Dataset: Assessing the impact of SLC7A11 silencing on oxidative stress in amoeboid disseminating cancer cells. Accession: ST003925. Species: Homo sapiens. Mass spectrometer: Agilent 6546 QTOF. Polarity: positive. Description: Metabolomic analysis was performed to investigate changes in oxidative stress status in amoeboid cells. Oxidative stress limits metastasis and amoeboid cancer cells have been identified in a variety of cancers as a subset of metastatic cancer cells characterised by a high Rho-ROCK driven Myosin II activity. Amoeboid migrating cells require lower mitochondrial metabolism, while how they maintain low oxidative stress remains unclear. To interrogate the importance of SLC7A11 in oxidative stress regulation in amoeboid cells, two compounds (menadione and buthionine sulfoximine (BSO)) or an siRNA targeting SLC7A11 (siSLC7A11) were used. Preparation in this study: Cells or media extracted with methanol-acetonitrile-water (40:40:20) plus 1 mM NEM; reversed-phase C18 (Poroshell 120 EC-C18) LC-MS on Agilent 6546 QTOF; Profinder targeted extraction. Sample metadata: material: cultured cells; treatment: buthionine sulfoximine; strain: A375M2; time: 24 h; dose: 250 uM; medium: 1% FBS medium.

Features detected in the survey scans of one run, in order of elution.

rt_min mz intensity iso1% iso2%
13.01 385.142 3.9e4 17 -
13.01 1149.714 6.6e3 - -
13.03 198.938 1.1e4 - -
13.03 1135.929 6.8e3 - -
13.05 180.928 9.2e3 - -
13.05 1293.423 6.3e3 - -
13.05 376.889 6.2e3 - -
13.05 1278.170 6.0e3 - -
13.06 581.167 2.6e4 37 -
13.06 603.148 7.6e3 - -
13.20 403.226 7.1e3 - -
13.23 356.153 6.9e3 - -
13.25 147.079 1.0e4 - -
13.26 447.252 7.7e3 - -
13.31 196.915 6.3e3 - -
13.33 313.195 1.0e4 - -
13.33 346.255 8.5e3 - -
13.33 491.278 7.3e3 - -
13.36 389.247 2.7e4 25 -
13.36 413.173 2.3e4 26 -
13.40 301.112 7.2e3 - -
13.41 353.348 7.0e3 - -
13.45 372.149 6.7e3 - -
13.46 140.948 6.8e3 - -
13.50 221.188 6.5e3 - -
13.51 408.115 1.3e4 - -
13.53 338.153 1.4e4 - -
13.56 367.128 4.0e4 19 -
13.56 335.102 1.8e4 - -
13.56 202.214 9.6e3 - -
13.56 389.109 9.5e3 - -
13.56 290.115 9.3e3 29 -
13.58 272.104 6.1e3 - -
13.60 289.119 8.6e3 - -
13.60 181.095 7.4e3 - -
13.60 229.098 5.9e3 - -
13.61 269.133 3.0e4 23 -
13.63 190.084 1.3e4 - -
13.63 344.133 9.3e3 - -
13.65 306.178 1.6e4 - -
